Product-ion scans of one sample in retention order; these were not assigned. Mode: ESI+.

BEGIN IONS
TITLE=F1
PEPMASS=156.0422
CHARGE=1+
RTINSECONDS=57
156.042 94
131.974 65
130.063 10
115.964 9
114.965 10
113.964 100
108.958 11
90.948 37
74.097 12
72.937 56
END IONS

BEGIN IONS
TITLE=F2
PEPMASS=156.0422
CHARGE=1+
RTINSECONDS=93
156.042 88
131.974 77
130.063 10
115.964 10
114.966 13
113.964 100
108.958 11
90.948 39
74.097 14
72.937 60
END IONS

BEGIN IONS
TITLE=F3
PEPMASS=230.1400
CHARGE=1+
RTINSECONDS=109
230.140 100
210.921 7
192.911 12
124.086 6
84.960 11
END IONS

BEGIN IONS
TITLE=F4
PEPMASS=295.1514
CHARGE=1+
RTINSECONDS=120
295.151 100
273.158 7
237.109 14
206.102 7
115.938 6
107.109 7
98.070 6
77.017 6
END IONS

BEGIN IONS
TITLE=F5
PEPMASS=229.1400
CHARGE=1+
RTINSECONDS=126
229.141 100
222.197 4
158.904 4
109.101 5
98.110 4
77.972 4
67.054 5
END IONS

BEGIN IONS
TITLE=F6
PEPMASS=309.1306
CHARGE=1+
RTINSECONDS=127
309.130 100
291.250 17
251.126 24
219.936 15
219.193 15
128.157 14
107.034 14
74.912 15
59.050 24
56.055 14
END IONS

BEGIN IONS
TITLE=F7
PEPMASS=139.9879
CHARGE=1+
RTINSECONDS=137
116.972 100
113.964 7
98.961 4
90.948 8
74.097 42
72.937 12
57.935 18
56.965 7
END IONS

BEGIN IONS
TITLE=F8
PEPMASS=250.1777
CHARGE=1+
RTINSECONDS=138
250.178 100
181.823 2
128.950 2
95.085 3
77.977 2
65.907 2
END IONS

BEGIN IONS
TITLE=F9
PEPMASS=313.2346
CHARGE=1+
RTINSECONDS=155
313.234 100
254.062 6
143.032 6
END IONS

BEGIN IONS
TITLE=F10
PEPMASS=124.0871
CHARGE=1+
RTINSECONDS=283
124.087 100
84.044 4
82.941 2
81.070 3
74.886 2
69.914 2
65.088 2
63.908 2
56.024 2
END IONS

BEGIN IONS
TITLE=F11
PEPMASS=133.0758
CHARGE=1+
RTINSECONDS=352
133.076 43
123.964 89
122.970 4
110.060 8
105.954 6
89.002 4
64.928 100
62.929 10
END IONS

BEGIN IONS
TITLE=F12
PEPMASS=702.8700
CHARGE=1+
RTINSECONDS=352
362.927 14
226.952 100
158.964 49
90.977 44
END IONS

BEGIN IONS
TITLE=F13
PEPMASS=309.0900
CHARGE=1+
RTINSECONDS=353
268.062 100
266.285 7
229.015 6
228.019 11
227.035 6
121.966 6
95.086 7
90.977 18
75.928 5
69.070 5
END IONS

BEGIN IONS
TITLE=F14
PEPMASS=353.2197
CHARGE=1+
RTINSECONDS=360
230.140 100
148.087 16
124.087 27
END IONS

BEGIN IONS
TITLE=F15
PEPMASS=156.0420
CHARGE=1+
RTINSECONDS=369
133.975 8
132.976 6
131.974 57
115.964 20
114.966 9
113.964 100
108.958 12
90.948 37
74.938 5
72.937 59
END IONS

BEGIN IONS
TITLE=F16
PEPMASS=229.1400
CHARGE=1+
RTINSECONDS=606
229.141 100
154.992 4
148.087 5
124.087 4
109.101 6
90.900 4
84.960 4
74.980 3
67.055 5
59.919 3
END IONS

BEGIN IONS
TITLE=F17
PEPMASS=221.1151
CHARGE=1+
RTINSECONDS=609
221.114 100
163.074 7
156.969 48
150.179 6
113.964 9
90.977 14
84.960 25
57.939 5
52.913 5
END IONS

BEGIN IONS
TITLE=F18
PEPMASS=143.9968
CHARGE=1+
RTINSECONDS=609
122.019 100
121.966 86
120.981 10
120.024 10
102.970 15
97.008 10
88.023 60
84.960 55
79.018 63
62.929 14
END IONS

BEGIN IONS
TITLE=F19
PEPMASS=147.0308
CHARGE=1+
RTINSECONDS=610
142.025 15
124.015 83
123.964 100
119.085 6
105.954 7
64.928 17
END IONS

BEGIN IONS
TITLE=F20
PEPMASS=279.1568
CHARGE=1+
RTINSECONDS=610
279.156 100
221.115 38
219.099 14
138.094 6
105.947 6
80.948 38
77.938 6
65.063 6
END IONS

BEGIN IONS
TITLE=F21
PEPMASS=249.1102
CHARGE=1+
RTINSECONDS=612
249.110 100
191.068 17
179.068 5
124.088 6
84.960 7
51.004 3
END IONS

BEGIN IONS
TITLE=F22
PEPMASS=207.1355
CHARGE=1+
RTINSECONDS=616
207.136 73
184.002 20
165.991 8
156.991 4
149.060 9
143.996 5
133.975 54
115.964 100
84.960 23
END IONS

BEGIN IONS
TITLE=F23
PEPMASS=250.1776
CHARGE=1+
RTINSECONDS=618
250.178 100
226.955 3
56.072 2
53.929 2
END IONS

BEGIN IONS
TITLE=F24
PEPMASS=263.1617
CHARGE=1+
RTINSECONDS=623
263.161 100
136.847 7
109.102 7
76.109 5
58.066 10
57.071 5
53.926 4
END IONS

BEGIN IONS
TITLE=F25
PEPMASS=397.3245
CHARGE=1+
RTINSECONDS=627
397.324 15
380.318 17
379.314 100
END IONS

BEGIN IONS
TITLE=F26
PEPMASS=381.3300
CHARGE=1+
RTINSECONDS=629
381.330 100
363.320 9
259.899 5
145.043 24
129.048 11
105.133 5
50.972 4
END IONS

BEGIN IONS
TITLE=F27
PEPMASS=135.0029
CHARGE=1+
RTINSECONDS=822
135.003 21
123.964 63
107.086 22
64.928 100
END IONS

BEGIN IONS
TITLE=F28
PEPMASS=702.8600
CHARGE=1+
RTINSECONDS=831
430.915 5
362.926 20
294.938 6
226.952 100
158.964 54
90.977 49
END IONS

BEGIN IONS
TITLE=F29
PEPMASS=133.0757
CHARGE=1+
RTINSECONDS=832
133.076 59
123.964 87
110.060 8
105.954 7
98.007 13
93.045 5
89.002 8
64.928 100
62.929 9
END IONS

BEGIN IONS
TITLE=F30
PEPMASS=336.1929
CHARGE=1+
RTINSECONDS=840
336.193 100
311.342 3
276.876 4
236.881 3
218.869 17
213.114 6
181.819 3
177.933 2
172.088 3
80.948 5
END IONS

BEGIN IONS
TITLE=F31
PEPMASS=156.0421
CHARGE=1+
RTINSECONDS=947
156.042 96
132.958 11
131.974 62
130.063 15
114.965 10
113.964 100
108.958 13
90.948 41
74.097 13
72.937 73
END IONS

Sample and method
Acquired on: Q Exactive
Method: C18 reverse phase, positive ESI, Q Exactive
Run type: blank
Project: ONR Primary Bile acids
Keywords: GNPS, Metabolomics, Bile acids
